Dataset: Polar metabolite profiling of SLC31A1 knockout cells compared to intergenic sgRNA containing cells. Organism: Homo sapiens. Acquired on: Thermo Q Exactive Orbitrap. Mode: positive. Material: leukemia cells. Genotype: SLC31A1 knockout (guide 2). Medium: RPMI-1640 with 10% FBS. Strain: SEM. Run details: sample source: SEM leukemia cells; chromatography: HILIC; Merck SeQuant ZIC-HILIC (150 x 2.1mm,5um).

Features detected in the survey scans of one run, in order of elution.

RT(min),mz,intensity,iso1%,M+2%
6.31,159.091,2.9e5,-,-
6.31,155.090,2.5e5,-,-
6.31,237.196,2.2e5,-,-
6.31,126.091,2.1e5,-,-
6.31,169.125,1.5e5,-,-
6.31,156.020,1.5e5,-,-
6.31,170.060,1.4e5,-,-
6.31,370.119,1.3e5,-,-
6.33,146.060,5.0e5,12,-
6.33,198.104,3.7e5,-,-
6.33,156.066,3.4e5,-,-
6.33,118.065,2.7e5,-,-
6.33,215.131,2.3e5,-,-
6.33,132.081,2.1e5,-,-
6.33,91.040,1.6e5,-,-
6.33,154.114,1.2e5,-,-
6.33,334.113,1.2e5,-,-
6.33,326.087,1.1e5,-,-
6.35,155.075,3.8e5,-,-
6.35,151.058,1.5e5,-,-
6.35,145.072,1.0e5,-,-
6.37,107.065,4.8e5,-,-
6.37,157.072,4.1e5,-,-
6.37,144.081,2.8e5,-,-
6.37,108.060,2.0e5,-,-
6.37,111.059,1.9e5,-,-
6.37,138.044,1.2e5,-,-
6.37,157.064,1.1e5,-,-
6.37,182.093,9.8e4,-,-
6.39,137.045,1.0e6,-,-
6.39,140.044,9.9e5,-,-
6.39,516.037,2.3e5,-,-
6.39,631.051,2.2e5,-,-
6.39,838.910,1.8e5,-,-
6.39,157.079,1.7e5,-,-
6.39,150.052,1.1e5,-,-
6.41,228.123,2.4e5,-,-
6.41,289.136,2.0e5,-,-
6.41,277.136,1.6e5,-,-
6.41,155.045,1.2e5,-,-
6.41,173.056,1.2e5,-,-
6.41,138.091,1.1e5,-,-
6.41,302.016,1.1e5,-,-
6.43,125.071,1.1e6,-,-
6.43,172.072,5.9e5,-,-
6.43,311.118,2.9e5,-,-
6.43,138.054,2.6e5,-,-
6.43,365.206,2.6e5,-,-
6.45,836.912,5.8e5,44,-
6.45,142.097,4.9e5,-,-
6.45,383.217,3.2e5,-,-
6.45,156.066,2.7e5,-,-
6.45,205.118,1.6e5,-,-
6.47,184.108,1.2e5,-,-
6.47,120.061,1.0e5,-,-
6.49,852.886,2.4e5,40,-
6.49,282.119,1.3e5,-,-
6.51,136.062,1.9e5,-,-
6.51,331.153,1.3e5,-,-
6.51,260.113,1.1e5,-,-
6.53,72.044,9.8e5,-,-
6.53,84.044,8.8e5,-,-
6.53,310.049,9.7e4,-,-
6.54,103.058,1.1e6,-,-
6.54,138.076,1.0e6,-,-
6.54,212.087,4.0e5,-,-
6.54,102.058,1.9e5,-,-
6.54,234.185,9.9e4,-,-
6.56,358.196,1.5e5,-,-
6.56,288.107,1.4e5,-,-
6.56,90.056,1.3e5,-,-
6.56,362.108,1.3e5,-,-
6.58,230.102,1.7e5,-,-
6.58,118.123,1.1e5,-,-
6.58,103.052,1.0e5,-,-
6.58,632.045,9.7e4,-,-
6.60,74.060,2.6e5,-,-
6.60,141.110,1.2e5,-,-
6.62,630.048,6.4e5,-,-
6.62,178.123,5.9e5,12,-
6.62,193.133,4.2e5,-,-
6.62,313.175,4.0e5,-,-
6.62,170.117,1.8e5,-,-
6.62,456.917,1.2e5,-,-
6.64,95.060,4.3e5,-,-
6.66,119.082,8.0e5,-,-
6.66,160.074,2.0e5,-,-
6.66,159.070,1.7e5,-,-
6.66,233.085,1.6e5,-,-
6.66,263.050,1.4e5,-,-
6.66,180.102,1.2e5,-,-
6.66,124.024,9.7e4,-,-
6.68,90.091,3.6e5,-,-
6.68,141.071,1.6e5,-,-
6.68,88.112,1.5e5,-,-
6.68,159.082,1.2e5,-,-
6.68,212.011,1.1e5,-,-
6.70,440.943,5.2e5,-,-
6.70,154.134,1.1e5,-,-
6.70,245.149,1.0e5,-,-
6.72,413.141,2.6e5,-,-
6.72,150.027,1.1e5,-,-
6.72,280.038,1.0e5,-,-
6.72,225.123,9.8e4,-,-
6.74,217.082,7.7e5,10,-
6.74,198.087,7.3e5,10,-
6.74,257.053,1.6e5,-,-
6.74,204.134,1.6e5,-,-
6.74,206.077,1.5e5,-,-
6.74,113.107,1.3e5,-,-
6.74,398.977,9.7e4,-,-
6.76,165.051,6.5e5,-,-
6.76,601.334,1.6e5,-,-
6.76,342.082,1.3e5,-,-
6.76,167.048,1.1e5,-,-
6.76,157.170,1.1e5,-,-
6.78,184.060,8.8e5,9,-
6.78,227.102,3.9e5,-,-
6.78,204.044,3.7e5,-,-
6.78,806.939,2.3e5,50,-
6.78,267.108,1.9e5,-,-
6.78,570.937,1.6e5,-,-
6.78,147.076,1.5e5,-,-
6.78,492.960,1.4e5,-,-
6.78,207.048,9.9e4,-,-
6.80,436.142,8.8e5,13,-
6.80,280.139,7.6e5,-,-
6.80,262.128,7.0e5,-,-
6.80,164.092,3.5e5,-,-
6.80,259.092,2.4e5,-,-
6.80,253.129,1.7e5,-,-
6.80,776.965,1.5e5,-,-
6.80,230.113,1.4e5,-,-
6.80,466.964,1.2e5,-,-
6.80,366.077,1.1e5,-,-
6.82,348.994,1.1e6,15,8
6.82,172.060,1.0e6,-,-
6.82,226.071,7.0e5,-,-
6.82,244.081,6.2e5,-,-
6.82,225.087,6.1e5,-,-
6.82,273.071,5.9e5,-,-
6.82,245.076,5.5e5,-,-
6.82,279.097,4.6e5,17,-
6.82,199.071,4.5e5,-,-
6.82,784.957,4.4e5,33,-
6.82,404.960,3.9e5,-,-
6.82,229.118,3.4e5,-,-
6.82,247.129,3.4e5,-,-
6.82,211.069,3.4e5,-,-
6.82,228.086,2.9e5,-,-
6.82,213.087,2.8e5,-,-
6.82,229.082,2.8e5,-,-
6.82,172.024,2.8e5,-,-
6.82,169.061,2.7e5,-,-
6.82,733.001,2.6e5,-,-
6.82,653.103,2.5e5,-,-
6.82,230.066,2.3e5,-,-
6.82,488.005,2.3e5,-,-
6.82,371.192,2.0e5,-,-
6.82,207.076,1.8e5,-,-
6.82,150.001,1.6e5,-,-
6.82,344.097,1.6e5,-,-
6.82,600.074,1.6e5,-,-
6.82,160.060,1.6e5,-,-
6.82,271.092,1.6e5,-,-
6.82,762.974,1.5e5,-,-
6.82,298.091,1.2e5,-,-
6.82,242.113,1.2e5,-,-
6.82,138.019,1.1e5,-,-
6.82,273.108,1.1e5,-,-
6.83,204.087,8.1e5,-,-
6.83,109.040,6.9e5,-,-
6.83,166.061,6.8e5,-,-
6.83,220.081,6.4e5,-,-
6.83,187.071,5.9e5,-,-
6.83,257.076,5.2e5,-,-
6.83,258.097,5.0e5,-,-
6.83,113.034,4.4e5,-,-
6.83,174.040,3.5e5,-,-
6.83,144.065,3.5e5,-,-
6.83,139.039,3.5e5,-,-
6.83,153.066,3.1e5,-,-
6.83,215.066,2.9e5,-,-
6.83,135.055,2.9e5,-,-
6.83,192.050,2.8e5,-,-
6.83,754.983,2.7e5,-,-
6.83,208.064,2.3e5,-,-
6.83,248.063,2.3e5,-,-
6.83,154.086,2.3e5,-,-
6.83,266.087,2.2e5,-,-
6.83,167.081,2.2e5,-,-
6.83,285.058,2.1e5,-,-
6.83,198.076,2.0e5,-,-
6.83,243.097,1.9e5,-,-
6.83,248.076,1.9e5,-,-
6.83,274.092,1.8e5,-,-
6.83,273.060,1.7e5,-,-
6.83,233.065,1.7e5,-,-
6.83,186.040,1.6e5,-,-
6.83,255.048,1.5e5,-,-
6.83,182.045,1.4e5,-,-
6.83,294.140,1.4e5,-,-
6.83,275.076,1.4e5,-,-
6.83,410.968,1.4e5,-,-
6.83,410.027,1.3e5,-,-
6.83,414.983,1.3e5,-,-
6.83,327.070,1.3e5,-,-
6.83,146.045,1.3e5,-,-
6.83,565.982,1.3e5,-,-
6.83,289.102,1.2e5,-,-
6.83,296.087,1.2e5,-,-
6.83,278.086,1.1e5,-,-
6.83,290.087,1.1e5,-,-
6.83,214.082,1.1e5,-,-
6.83,471.131,1.0e5,-,-
6.83,233.113,1.0e5,-,-
6.83,151.050,1.0e5,-,-
6.83,430.001,9.8e4,-,-
6.83,256.165,9.7e4,-,-
6.85,199.060,9.6e5,-,-
6.85,161.092,8.0e5,-,-
6.85,559.997,6.4e5,32,43
6.85,217.071,6.4e5,-,-
6.85,145.072,5.3e5,-,-
6.85,200.055,5.3e5,-,-
6.85,176.038,3.9e5,-,-
6.85,260.076,3.6e5,-,-
6.85,252.107,3.6e5,-,-
6.85,133.072,3.6e5,-,-
6.85,129.066,3.5e5,-,-
6.85,126.055,3.5e5,-,-
6.85,263.076,3.5e5,-,-
6.85,365.997,3.1e5,-,-
6.85,149.071,3.1e5,-,-
6.85,170.045,2.9e5,-,-
6.85,185.056,2.6e5,-,-
6.85,98.024,2.6e5,-,-
6.85,240.086,2.4e5,-,-
6.85,289.136,2.4e5,-,-
6.85,242.066,2.4e5,-,-
6.85,256.081,2.3e5,-,-
6.85,214.032,2.2e5,-,-
6.85,256.092,1.9e5,-,-
6.85,245.113,1.9e5,-,-
6.85,181.049,1.9e5,-,-
6.85,229.155,1.8e5,-,-
6.85,227.055,1.7e5,-,-
6.85,113.071,1.6e5,-,-
6.85,315.070,1.6e5,-,-
6.85,196.060,1.6e5,-,-
6.85,181.061,1.5e5,-,-
6.85,158.027,1.5e5,-,-
6.85,284.076,1.4e5,-,-
6.85,209.056,1.4e5,-,-
6.85,361.168,1.4e5,-,-
6.85,286.092,1.4e5,-,-
6.85,223.071,1.3e5,-,-
6.85,262.092,1.3e5,-,-
6.85,316.102,1.3e5,-,-
6.85,209.044,1.3e5,-,-
6.85,413.008,1.2e5,-,-
6.85,151.039,1.2e5,-,-
6.85,157.050,1.1e5,-,-
6.85,284.112,1.1e5,-,-
6.85,156.029,1.1e5,-,-
6.85,391.025,1.1e5,-,-
6.85,237.087,1.0e5,-,-
6.85,152.034,9.7e4,-,-
6.87,148.060,5.7e5,-,-
6.87,258.108,5.3e5,-,-
6.87,331.065,2.7e5,-,-
6.87,255.097,2.7e5,-,-
6.87,131.034,2.5e5,-,-
6.87,119.016,2.4e5,-,-
6.87,106.050,2.3e5,-,-
6.87,280.090,2.1e5,-,-
6.87,235.080,1.9e5,-,-
6.87,188.092,1.5e5,-,-
6.87,137.071,1.5e5,-,-
6.87,153.055,1.3e5,-,-
6.87,85.028,1.3e5,-,-
6.87,287.075,1.3e5,-,-
6.87,308.097,1.2e5,-,-
6.87,212.056,1.2e5,-,-
6.87,167.034,1.1e5,-,-
6.89,172.116,9.0e5,-,-
6.89,227.086,4.7e5,-,-
6.89,205.082,4.3e5,-,-
6.89,142.086,2.3e5,-,-
6.89,131.081,2.2e5,-,-
6.89,116.034,1.8e5,-,-
6.89,273.037,1.7e5,-,-
6.89,114.055,1.6e5,-,-
6.89,195.076,1.6e5,-,-
6.89,180.077,1.5e5,-,-
6.89,346.113,1.2e5,-,-
6.89,88.039,1.0e5,-,-
6.91,148.097,6.9e5,-,-
6.91,140.034,4.1e5,-,-
6.91,227.065,3.2e5,-,-
6.91,188.055,2.9e5,-,-
6.91,170.081,2.7e5,-,-
6.91,305.086,1.6e5,-,-
6.91,187.060,1.3e5,-,-
6.91,134.081,1.2e5,-,-
6.91,231.061,1.1e5,-,-
6.91,226.180,1.1e5,-,-
6.93,158.045,1.1e6,-,-
6.93,202.119,3.5e5,-,-
6.93,166.072,2.6e5,-,-
6.93,228.098,2.1e5,-,-
6.93,383.150,1.7e5,-,-
6.93,140.047,1.7e5,-,-
6.93,179.042,1.4e5,-,-
6.93,169.097,1.3e5,-,-
6.93,283.038,1.0e5,-,-
6.93,236.072,9.7e4,-,-
6.95,216.086,1.1e6,10,-
6.95,156.077,2.1e5,-,-
6.95,268.081,1.2e5,-,-
6.95,664.456,1.1e5,-,-
6.95,164.055,1.0e5,-,-
6.97,284.033,5.0e5,-,-
6.97,261.121,3.0e5,-,-
6.97,310.049,1.2e5,-,-
6.99,190.071,5.9e5,-,-
6.99,186.124,2.0e5,-,-
6.99,189.123,1.4e5,-,-
6.99,288.203,1.1e5,-,-
7.01,132.065,3.3e5,-,-
7.01,218.066,2.8e5,-,-
7.03,130.086,5.2e5,-,-
7.03,105.074,2.2e5,-,-
7.03,304.102,2.1e5,-,-
7.03,125.023,2.1e5,-,-
7.03,129.102,1.8e5,-,-
7.03,197.056,1.1e5,-,-
7.05,261.144,5.7e5,-,-
7.05,128.071,2.9e5,-,-
7.05,401.068,1.6e5,-,-
7.05,234.185,1.1e5,-,-
7.05,150.076,1.0e5,-,-
7.05,203.066,9.7e4,-,-
7.07,194.048,6.3e5,-,-
7.07,158.154,4.1e5,-,-
7.07,112.039,1.8e5,-,-
7.07,198.112,1.7e5,-,-
7.07,272.076,1.6e5,-,-
7.07,379.086,1.5e5,-,-
7.07,371.053,1.4e5,-,-
7.07,160.024,1.3e5,-,-
7.07,361.076,1.2e5,-,-
7.07,612.998,1.2e5,-,-
7.07,270.060,1.0e5,-,-
7.09,182.048,3.3e5,-,-
7.09,118.082,1.9e5,-,-
7.09,146.027,1.6e5,-,-
7.09,246.097,1.5e5,-,-
7.09,195.061,1.5e5,-,-
7.09,332.133,1.3e5,-,-
7.11,356.217,2.5e5,-,-
7.11,212.109,1.7e5,-,-
7.11,212.014,1.7e5,-,-
7.11,226.107,1.7e5,-,-
7.11,136.062,1.5e5,-,-
7.11,144.987,1.4e5,-,-
7.11,362.144,1.2e5,-,-
7.11,201.051,1.1e5,-,-
7.12,183.076,2.5e5,-,-
7.12,159.113,2.2e5,-,-
7.12,171.090,1.6e5,-,-
7.12,100.094,1.5e5,-,-
7.12,244.118,1.3e5,-,-
7.12,191.055,1.1e5,-,-
7.12,183.040,1.1e5,-,-
7.12,119.083,9.8e4,-,-
7.14,123.097,1.1e6,-,-
7.14,187.108,5.2e5,-,-
7.14,245.065,5.0e5,-,-
7.14,165.127,3.2e5,-,-
7.14,279.159,2.2e5,-,-
7.14,368.158,1.9e5,-,-
7.14,128.082,1.3e5,-,-
7.14,126.104,1.2e5,-,-
7.14,238.071,1.0e5,-,-
7.16,146.980,6.2e5,-,-
7.16,214.099,4.7e5,-,-
7.16,362.231,3.9e5,-,-
7.16,201.039,2.3e5,-,-
7.16,287.013,1.7e5,-,-
7.16,276.071,1.6e5,-,-
7.16,303.082,1.5e5,-,-
7.16,125.107,1.4e5,-,-
7.16,207.063,1.2e5,-,-
7.16,294.081,1.2e5,-,-
7.16,364.123,1.1e5,-,-
7.16,164.092,1.1e5,-,-
7.16,96.081,1.0e5,-,-
7.18,206.066,4.1e5,-,-
7.18,221.113,4.0e5,-,-
